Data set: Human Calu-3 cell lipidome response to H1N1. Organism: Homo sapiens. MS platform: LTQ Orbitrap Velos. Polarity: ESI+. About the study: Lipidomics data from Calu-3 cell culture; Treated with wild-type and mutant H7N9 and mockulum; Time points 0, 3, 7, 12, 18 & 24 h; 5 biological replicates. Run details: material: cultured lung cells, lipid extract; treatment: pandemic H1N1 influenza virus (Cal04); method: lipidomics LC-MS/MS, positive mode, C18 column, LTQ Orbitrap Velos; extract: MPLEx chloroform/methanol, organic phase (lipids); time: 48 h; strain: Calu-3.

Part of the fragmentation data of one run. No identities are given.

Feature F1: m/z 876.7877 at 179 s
93.0686, 2; 95.0843, 17; 97.0998, 8; 109.0997, 12; 111.1154, 5; 121.0994, 8; 123.1151, 6; 135.1147, 8; 137.1304, 3; 149.1302, 4; 151.1458, 3; 239.2333, 6; 247.2383, 7; 265.2485, 18; 313.2701, 2; 339.2839, 4; 549.4786, 3; 575.4947, 5; 577.5098, 100; 579.5236, 3; 603.5249, 48; 605.5404, 5

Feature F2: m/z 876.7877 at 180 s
549.4382, 3; 575.4675, 5; 577.5392, 100; 579.6384, 3; 603.5470, 40; 605.5901, 3; 859.8695, 17

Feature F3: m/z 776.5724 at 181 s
184.0624, 16; 385.2650, 6; 455.3020, 6; 551.6946, 8; 565.3130, 6; 566.4240, 5; 590.1976, 7; 591.6274, 100; 604.3496, 5; 608.4767, 10; 624.5443, 9; 632.5654, 11; 642.4068, 9; 681.5720, 12; 714.4664, 6; 720.6848, 13; 733.5588, 9; 743.3829, 6; 746.4058, 6; 754.1931, 10; 758.5988, 39; 763.0452, 12

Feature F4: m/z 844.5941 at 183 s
184.0323, 14; 314.7780, 6; 359.3400, 5; 431.3892, 6; 445.3399, 9; 512.1323, 5; 532.2362, 5; 573.6263, 7; 588.4915, 16; 609.5031, 7; 659.7143, 100; 667.2125, 5; 685.4830, 8; 776.4045, 5; 785.8315, 6; 791.6118, 10; 794.4266, 5; 814.4775, 11; 816.6581, 8; 826.3844, 22; 827.4753, 28; 828.1682, 5

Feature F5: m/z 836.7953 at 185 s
173.0948, 19; 327.0072, 20; 448.0956, 20; 535.4009, 39; 537.7266, 41; 549.3488, 35; 551.4791, 58; 563.6131, 64; 565.8577, 19; 577.8508, 24; 591.5651, 26; 620.6113, 16; 621.3755, 23; 734.5078, 17; 771.5457, 36; 800.6006, 39; 801.5698, 52; 802.6510, 37; 806.4442, 54; 808.4756, 22; 818.4856, 85; 819.7778, 100

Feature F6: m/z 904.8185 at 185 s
93.0686, 3; 95.0842, 18; 97.0998, 7; 109.0997, 16; 111.1150, 6; 121.0993, 8; 123.1147, 7; 135.1148, 7; 137.1305, 3; 149.1299, 6; 184.0703, 7; 247.2384, 5; 265.2487, 18; 293.2780, 3; 339.2838, 3; 550.4778, 2; 577.5098, 29; 603.5247, 41; 604.5290, 10; 605.5400, 100; 607.5428, 2; 631.5558, 28

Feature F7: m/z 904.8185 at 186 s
577.5807, 38; 579.6543, 4; 603.5571, 34; 604.5900, 10; 605.6029, 100; 607.7546, 4; 631.6042, 25; 633.7069, 3; 870.0244, 3; 886.5558, 2; 887.8407, 27

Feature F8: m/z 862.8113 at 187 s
328.3365, 15; 440.2065, 12; 531.4031, 21; 534.4456, 11; 563.6118, 35; 577.5442, 34; 578.2701, 13; 589.6250, 47; 591.5490, 17; 604.3545, 12; 672.5348, 12; 703.4655, 11; 711.4200, 10; 775.5541, 70; 778.2635, 26; 802.6866, 17; 803.6582, 19; 809.7317, 18; 819.7932, 12; 827.6008, 13; 844.6682, 72; 845.7655, 100

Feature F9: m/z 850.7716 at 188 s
523.4805, 13; 539.1941, 14; 545.4916, 12; 551.6608, 85; 565.6304, 13; 567.7217, 14; 577.5835, 93; 643.9086, 16; 659.7775, 35; 665.6517, 27; 689.1293, 23; 752.8346, 19; 763.6453, 17; 768.6814, 100; 769.3507, 20; 784.6544, 17; 790.6619, 14; 791.7002, 91; 814.9255, 22; 819.0458, 14; 821.1324, 17; 833.3713, 29

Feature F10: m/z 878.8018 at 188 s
104.9906, 32; 121.0990, 10; 146.9797, 30; 164.1532, 10; 171.0199, 9; 184.0708, 23; 186.9920, 71; 188.0508, 9; 193.9752, 11; 236.2032, 9; 247.1797, 9; 253.0213, 18; 268.9947, 100; 296.1847, 9; 341.1893, 9; 359.1561, 10; 453.1491, 9; 573.1539, 9; 685.3338, 9; 732.0479, 9; 740.0807, 9; 791.4467, 13

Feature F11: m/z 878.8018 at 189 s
577.6094, 5; 595.6135, 11; 605.7083, 7; 615.7072, 6; 625.5933, 5; 634.3519, 7; 650.5546, 5; 661.4963, 5; 730.2828, 19; 731.1168, 19; 744.9342, 8; 791.5023, 6; 796.5144, 25; 797.1516, 25; 812.5498, 13; 814.2917, 5; 815.8636, 5; 819.6980, 100; 820.8254, 9; 835.4474, 9; 847.4376, 7; 860.5452, 8

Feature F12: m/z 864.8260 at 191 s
471.1513, 4; 537.1917, 7; 553.1965, 5; 581.1743, 4; 584.0372, 10; 632.9984, 5; 637.2293, 4; 700.1508, 9; 700.9929, 40; 717.0380, 7; 719.3020, 4; 738.4449, 5; 739.7893, 5; 777.6597, 33; 782.7853, 100; 783.5356, 10; 805.6953, 14; 833.0012, 37; 834.4587, 8; 847.3405, 5; 851.2832, 6; 856.1378, 7

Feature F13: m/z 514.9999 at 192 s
104.9908, 37; 186.9924, 100; 268.9942, 52

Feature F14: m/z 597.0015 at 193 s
104.9909, 33; 186.9925, 100; 268.9944, 89

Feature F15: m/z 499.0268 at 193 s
104.9909, 51; 171.0190, 20; 186.9924, 100; 253.0207, 19; 268.9943, 47

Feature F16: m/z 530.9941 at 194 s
104.9908, 13; 128.9513, 5; 144.9825, 18; 186.9923, 24; 226.9843, 100; 241.0003, 3; 268.9939, 26; 284.9688, 4; 300.9429, 2

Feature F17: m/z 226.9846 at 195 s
103.9325, 2; 104.9908, 20; 128.9515, 6; 144.9826, 100; 148.0575, 2; 167.1513, 3; 186.9085, 6; 194.1123, 10; 195.0611, 3; 195.0959, 11; 195.1156, 7; 201.1485, 2; 209.1129, 5

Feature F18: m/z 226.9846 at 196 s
63.0838, 7; 144.9508, 100; 191.1954, 6; 194.1232, 10; 195.0798, 36; 208.0189, 2; 209.1372, 37

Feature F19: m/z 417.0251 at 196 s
104.1057, 9; 104.9909, 97; 128.9517, 18; 170.9917, 3; 171.0190, 15; 186.9924, 100; 198.9704, 9; 213.2197, 3; 219.9004, 3; 221.0152, 14; 222.9675, 3; 238.9400, 13; 253.9963, 3; 254.0126, 2; 280.0875, 54; 324.7126, 3; 352.4197, 3; 381.8309, 4; 398.3016, 3; 398.3193, 3

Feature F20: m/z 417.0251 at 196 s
199.0255, 4; 252.9857, 14; 269.0046, 100; 280.0559, 24; 302.1898, 13; 329.2387, 3; 334.9582, 65; 359.0044, 2; 373.0855, 12; 383.1488, 3; 385.2682, 5; 398.7785, 5; 399.4045, 8

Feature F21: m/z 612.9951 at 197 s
329.3763, 14; 355.0810, 58; 356.1395, 38; 357.1510, 41; 358.0924, 67; 371.0718, 11; 372.1124, 9; 481.1038, 9; 484.0691, 62; 527.9294, 19; 531.1642, 64; 536.9433, 7; 547.4755, 9; 551.0867, 20; 554.4716, 14; 555.2230, 13; 556.3798, 14; 562.2571, 9; 569.1761, 100; 580.3303, 9; 585.7225, 8; 595.1731, 48

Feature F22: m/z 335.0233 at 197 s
104.9909, 100; 128.9517, 39; 171.0190, 13; 222.9483, 6; 252.9142, 8; 303.1364, 15; 319.3437, 5

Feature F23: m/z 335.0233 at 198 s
149.0009, 5; 173.0026, 3; 186.9532, 9; 191.0448, 3; 199.1003, 3; 213.0792, 2; 215.2082, 7; 223.0384, 4; 229.0153, 2; 233.1199, 9; 243.1455, 4; 252.9147, 100; 261.0824, 7; 268.9841, 13; 275.0359, 5; 291.0847, 5; 292.3361, 3; 299.3275, 3; 303.0259, 16; 317.0085, 15; 318.3106, 4; 326.7798, 3

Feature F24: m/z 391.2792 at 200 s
71.0706, 9; 113.0401, 34; 148.9393, 83; 166.9738, 18; 260.9903, 31; 279.1006, 100; 373.1823, 3

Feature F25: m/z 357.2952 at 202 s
87.0813, 2; 113.1324, 11; 115.0935, 32; 133.0751, 28; 227.0852, 18; 245.0847, 100; 269.0850, 2; 270.0473, 2; 295.2272, 3; 312.9023, 8; 314.1037, 4; 339.0957, 6; 340.0702, 6; 348.8097, 3

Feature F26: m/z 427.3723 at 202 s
97.0263, 2; 101.0583, 38; 111.0425, 86; 128.9516, 15; 129.0528, 55; 136.0598, 100; 147.0627, 8; 191.0383, 2; 199.9669, 2; 200.9289, 3; 255.0598, 2; 269.2075, 5; 298.0413, 3; 348.0656, 14

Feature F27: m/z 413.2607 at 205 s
128.9818, 13; 255.2249, 46; 269.1291, 90; 273.2889, 14; 287.1638, 21; 301.1685, 39; 325.0043, 8; 328.1051, 14; 328.8932, 8; 343.6958, 15; 352.3949, 11; 353.9616, 11; 357.1806, 6; 367.2656, 6; 369.0629, 9; 377.0137, 9; 378.1710, 7; 381.0197, 6; 390.8834, 7; 395.0206, 43; 396.0639, 46; 413.2595, 100

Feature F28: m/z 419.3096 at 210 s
127.0565, 61; 149.0574, 10; 275.0522, 100; 279.2276, 3; 289.1538, 4; 293.1974, 52; 297.2099, 4; 306.0553, 2; 318.9520, 2; 320.8674, 2; 322.9664, 2; 342.9014, 3; 348.0267, 4; 356.0940, 5; 358.9868, 8; 364.4445, 3; 375.9588, 3; 386.7949, 2; 401.1865, 13; 402.1297, 9

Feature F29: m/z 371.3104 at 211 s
101.0583, 38; 111.0424, 81; 129.0527, 98; 147.0635, 16; 152.1185, 5; 164.9287, 7; 195.0326, 20; 266.9938, 12; 285.0054, 92; 329.8337, 12; 347.8447, 11; 355.0645, 100

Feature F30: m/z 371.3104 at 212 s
110.9535, 3; 128.9620, 14; 146.9603, 12; 241.0972, 17; 259.1278, 60; 353.1404, 5; 355.0589, 100; 356.1541, 2

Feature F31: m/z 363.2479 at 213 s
148.9421, 22; 247.0135, 100; 265.1007, 22; 287.0720, 2; 290.8419, 5; 301.9963, 4; 303.0289, 2; 345.1057, 21; 346.0704, 9

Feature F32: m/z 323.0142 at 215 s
137.1082, 5; 139.0772, 11; 143.0843, 7; 175.1435, 8; 185.1798, 14; 195.1559, 7; 203.0282, 6; 209.0182, 19; 210.9363, 100; 212.9542, 29; 243.1506, 3; 246.8472, 7; 247.9139, 7; 261.0930, 4; 279.2908, 4; 280.9384, 16; 287.2364, 36; 294.9707, 5; 305.1883, 78; 306.3456, 9; 311.2064, 8; 314.2627, 5

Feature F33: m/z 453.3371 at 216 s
114.0897, 2; 209.1614, 4; 226.1879, 2; 228.1562, 2; 322.2442, 13; 340.2543, 4; 435.3264, 71; 453.3368, 100

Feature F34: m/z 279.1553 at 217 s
95.0843, 24; 96.0004, 12; 109.0987, 14; 120.0804, 12; 149.0209, 100; 167.0312, 21; 172.9467, 12; 248.9693, 31; 261.1413, 19; 261.2157, 16; 270.0485, 10

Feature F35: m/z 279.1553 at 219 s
147.9269, 3; 149.0625, 12; 159.1291, 4; 166.9777, 13; 194.0167, 4; 205.0038, 100; 209.1744, 4; 233.2242, 5; 236.1469, 3; 251.1324, 2; 261.1754, 27; 262.0679, 2

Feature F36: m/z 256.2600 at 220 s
102.0900, 1; 113.0694, 5; 142.0954, 5; 224.1724, 40; 256.2598, 100

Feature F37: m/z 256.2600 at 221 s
113.0732, 2; 114.0049, 2; 136.0800, 2; 142.1299, 3; 170.1947, 2; 196.0364, 4; 198.2140, 3; 209.9500, 3; 212.1591, 4; 224.1089, 100; 225.1722, 7; 228.0965, 2; 238.0838, 43; 239.1282, 46

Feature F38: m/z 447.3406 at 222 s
85.0955, 6; 141.1547, 19; 149.0904, 6; 207.0123, 13; 289.1267, 36; 307.0555, 23; 315.9371, 5; 334.1078, 5; 341.0788, 6; 343.1964, 9; 348.1428, 11; 349.0845, 5; 362.2893, 8; 375.0982, 13; 385.2247, 7; 389.1885, 15; 403.1439, 10; 415.2435, 7; 429.1920, 42; 430.2459, 100; 431.0718, 28; 438.9199, 12

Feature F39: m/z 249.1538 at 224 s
95.9386, 5; 97.9495, 6; 136.0712, 74; 169.1192, 5; 207.1205, 13; 246.8274, 5; 249.1544, 100

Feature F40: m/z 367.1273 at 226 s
90.0538, 8; 91.0530, 3; 114.0356, 6; 116.0689, 7; 160.0402, 100; 172.0399, 2; 176.0678, 6; 200.0345, 4; 203.0783, 4; 208.0934, 7; 217.0607, 42; 220.0392, 17; 232.0603, 4; 234.0547, 8; 317.0904, 4; 335.1008, 24; 367.1245, 4

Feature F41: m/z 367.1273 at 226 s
113.9911, 3; 159.9693, 100; 208.0382, 18; 232.0356, 7; 308.9653, 11; 335.0916, 17; 340.0163, 4; 349.0721, 6

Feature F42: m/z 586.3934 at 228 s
210.0104, 14; 399.1732, 15; 421.0717, 20; 456.0334, 14; 487.3439, 87; 488.2589, 18; 489.1114, 16; 491.0090, 13; 497.3515, 35; 501.1107, 24; 502.1979, 20; 504.3702, 12; 523.2908, 11; 526.2949, 36; 528.1458, 24; 542.1364, 16; 546.4274, 27; 550.1885, 17; 559.7233, 24; 568.0757, 100; 569.1644, 69; 578.2515, 18

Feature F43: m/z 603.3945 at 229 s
249.1072, 3; 438.1522, 3; 441.0178, 3; 455.9783, 2; 472.1479, 5; 473.0541, 3; 489.1777, 2; 504.2375, 9; 518.2665, 2; 541.1163, 5; 543.3621, 3; 545.3751, 100; 565.7159, 3; 569.2733, 3; 571.6447, 4; 573.5256, 2; 575.5682, 3; 577.7142, 2; 585.1232, 10; 586.3803, 12

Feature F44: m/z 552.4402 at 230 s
371.0509, 2; 384.2297, 3; 386.9746, 5; 393.7187, 4; 421.9297, 3; 441.9149, 2; 444.9061, 2; 453.3461, 100; 467.1550, 6; 468.0927, 2; 491.2989, 2; 492.5966, 4; 493.3583, 5; 503.0435, 3; 509.2351, 3; 509.9576, 3; 517.3867, 11; 534.3743, 11; 535.3288, 10; 537.8909, 2; 541.3092, 5

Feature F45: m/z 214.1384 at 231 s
109.0667, 6; 124.1353, 4; 127.1227, 4; 132.1093, 12; 141.0568, 4; 144.0200, 6; 154.0486, 40; 155.0595, 13; 157.8995, 74; 169.1009, 13; 170.0270, 6; 178.1922, 9; 179.1590, 3; 180.9808, 4; 181.9416, 3; 185.1769, 3; 196.1491, 100; 197.1522, 32

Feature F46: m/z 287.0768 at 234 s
151.1174, 5; 175.0227, 2; 177.0204, 100; 180.1679, 3; 186.9412, 3; 199.1936, 4; 206.9723, 4; 217.1926, 3; 225.0247, 2; 227.0850, 17; 229.1064, 4; 230.2747, 2; 243.1434, 3; 252.1344, 3; 254.1085, 5; 255.0741, 15; 269.1988, 40; 270.2478, 11; 271.1026, 4

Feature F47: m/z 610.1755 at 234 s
149.0424, 16; 184.0712, 3; 221.0809, 29; 239.0914, 14; 266.9934, 5; 281.0468, 16; 285.0052, 26; 299.0568, 20; 344.9718, 6; 355.0646, 100; 400.9791, 12; 415.0311, 11; 418.9893, 5; 489.0478, 3

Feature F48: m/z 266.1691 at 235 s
98.9741, 1; 100.0748, 1; 112.9891, 3; 152.1047, 6; 178.8445, 1; 207.0293, 9; 223.9744, 18; 224.9754, 37; 225.0393, 6; 238.1494, 2; 266.1684, 100

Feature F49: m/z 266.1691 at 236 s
59.0537, 5; 153.1773, 4; 166.0330, 11; 172.9760, 6; 176.1670, 7; 177.0407, 5; 189.0094, 4; 200.0961, 13; 203.9401, 7; 206.0816, 10; 207.1207, 67; 208.1185, 4; 217.7772, 5; 220.2103, 7; 223.0241, 10; 224.8954, 43; 233.9565, 4; 238.1313, 4; 239.0923, 11; 248.1135, 100; 249.1213, 65; 266.1719, 17

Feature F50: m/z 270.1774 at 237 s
124.0739, 13; 125.0771, 13; 140.9885, 5; 142.0837, 8; 153.0884, 9; 168.0043, 11; 169.0833, 25; 171.0733, 14; 172.0773, 14; 179.0678, 6; 181.0305, 10; 197.0775, 25; 200.0997, 71; 201.1035, 95; 212.0550, 6; 225.1458, 5; 229.9197, 15; 230.9237, 14; 231.9180, 100; 239.9154, 5; 241.9141, 26; 243.1756, 5

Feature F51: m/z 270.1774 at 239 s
125.1164, 7; 137.0265, 5; 153.0547, 11; 167.1036, 5; 169.1524, 10; 170.9164, 5; 181.0568, 5; 189.0394, 6; 197.1399, 19; 200.0206, 37; 201.1282, 87; 211.2680, 9; 225.0870, 100; 227.0828, 5; 230.0312, 14; 235.0987, 10; 239.0639, 6; 241.1485, 5; 243.2319, 14; 249.1871, 4; 253.1470, 94; 254.1590, 23

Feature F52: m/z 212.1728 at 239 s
94.0641, 6; 98.9738, 24; 107.9675, 5; 113.0693, 48; 119.0586, 8; 120.9802, 16; 122.9785, 12; 138.9907, 46; 139.0108, 9; 140.9887, 43; 142.0953, 100; 148.9871, 7; 150.9831, 7; 151.0097, 8; 152.0169, 6; 153.1361, 21; 167.9882, 25; 171.8672, 9; 189.8781, 19; 194.1132, 8; 199.8734, 6; 212.1726, 63

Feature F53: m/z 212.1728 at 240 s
115.1176, 3; 137.1164, 9; 138.0605, 3; 142.0924, 39; 150.0193, 6; 151.0927, 4; 166.1917, 7; 167.1102, 13; 168.0775, 3; 169.0023, 5; 169.9323, 5; 177.1756, 14; 180.1052, 3; 184.0481, 6; 185.1010, 10; 194.0941, 100; 195.1604, 7

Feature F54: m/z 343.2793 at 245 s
119.0166, 21; 138.1038, 11; 231.0447, 95; 240.1447, 71; 243.0775, 27; 252.9852, 14; 255.0873, 24; 256.1272, 13; 263.2251, 16; 273.1083, 25; 283.1434, 14; 285.1163, 23; 297.7880, 11; 299.1304, 15; 299.9841, 15; 302.1470, 13; 311.2464, 14; 313.0691, 13; 317.1855, 11; 325.3256, 100; 326.2404, 26; 327.0500, 27

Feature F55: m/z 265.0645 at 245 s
95.0844, 6; 97.0994, 3; 109.0999, 7; 122.0696, 15; 123.0777, 9; 135.1141, 5; 149.0205, 4; 149.1303, 5; 188.9793, 20; 205.9674, 3; 206.1369, 6; 207.1204, 8; 216.9716, 5; 220.0864, 8; 222.9730, 100; 223.9746, 81; 224.9775, 4; 237.1131, 15; 247.0541, 5; 247.1799, 7; 247.2371, 7; 265.0636, 83

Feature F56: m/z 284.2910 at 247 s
124.9981, 1; 141.0637, 2; 160.9740, 3; 164.9180, 1; 166.9977, 4; 168.9771, 2; 170.0897, 5; 171.0742, 1; 178.9969, 3; 185.0890, 1; 194.9917, 3; 200.0998, 11; 206.9918, 2; 210.1450, 1; 214.1151, 7; 222.9655, 2; 222.9846, 1; 225.0017, 5; 243.0135, 1; 252.1667, 27; 266.1688, 1; 284.2906, 100

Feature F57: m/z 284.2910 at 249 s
89.0967, 7; 200.0547, 35; 202.1924, 7; 206.1514, 5; 207.2158, 3; 208.1869, 3; 212.1625, 4; 214.0458, 28; 225.0397, 9; 226.1716, 5; 232.2437, 4; 239.1264, 14; 242.0970, 7; 242.8325, 4; 248.2038, 12; 249.1381, 11; 251.2799, 5; 252.1109, 80; 252.7316, 6; 266.1566, 100; 267.0802, 42; 268.0389, 4

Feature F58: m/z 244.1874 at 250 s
95.9525, 19; 128.9514, 45; 149.8370, 18; 171.8287, 21; 183.9819, 16; 185.0576, 28; 199.8772, 24; 201.0417, 33; 208.1647, 27; 213.1577, 23; 215.1194, 19; 219.0534, 25; 220.8594, 100; 226.1765, 83; 227.1797, 32; 230.8553, 38; 244.1876, 88

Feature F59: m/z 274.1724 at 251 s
98.9738, 2; 113.0693, 6; 116.0690, 18; 128.0687, 49; 130.0844, 12; 156.1359, 2; 173.1258, 94; 185.1256, 8; 196.1091, 7; 199.1408, 2; 236.0997, 4; 242.1462, 6; 274.1719, 100

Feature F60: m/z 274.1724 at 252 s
128.0362, 31; 129.0149, 3; 142.0091, 2; 147.0525, 13; 160.1351, 5; 165.1668, 4; 173.0456, 100; 181.1834, 2; 193.1385, 4; 195.0895, 3; 199.1691, 6; 203.0941, 6; 206.1820, 2; 211.1742, 2; 227.2153, 2; 231.0241, 3; 233.1210, 8; 239.1100, 8; 242.1638, 32; 246.2158, 3; 256.0856, 13; 257.2043, 44

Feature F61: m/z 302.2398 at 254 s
83.0398, 7; 136.0190, 8; 153.0425, 5; 157.0579, 9; 183.8065, 9; 190.9594, 15; 192.0462, 11; 202.0562, 5; 202.9987, 17; 218.0369, 25; 230.9848, 7; 232.0984, 32; 239.1182, 8; 243.1701, 7; 257.0905, 19; 257.9461, 6; 259.9580, 12; 266.1097, 32; 267.0226, 26; 270.0376, 23; 284.2018, 74; 285.0835, 100

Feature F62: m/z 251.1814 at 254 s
95.0479, 4; 95.0842, 3; 98.9828, 4; 105.0684, 5; 117.0892, 9; 121.0990, 4; 123.1143, 3; 137.1305, 3; 138.0892, 5; 138.9904, 8; 153.0679, 11; 209.0631, 3; 209.9108, 6; 215.1773, 4; 223.9738, 9; 227.9217, 100; 233.0316, 3; 233.1628, 4; 233.1871, 5; 233.2210, 4; 237.9170, 23; 241.9835, 32

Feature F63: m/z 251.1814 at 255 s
109.0821, 4; 115.1148, 3; 117.0565, 75; 123.1666, 3; 135.0747, 10; 157.1263, 3; 167.1633, 4; 169.1629, 3; 175.1181, 85; 187.2048, 4; 190.0710, 3; 191.2033, 5; 193.0724, 23; 195.2103, 3; 205.1810, 9; 206.8573, 2; 209.0363, 6; 215.1900, 7; 221.1163, 3; 223.1580, 6; 233.1699, 100; 234.0623, 8
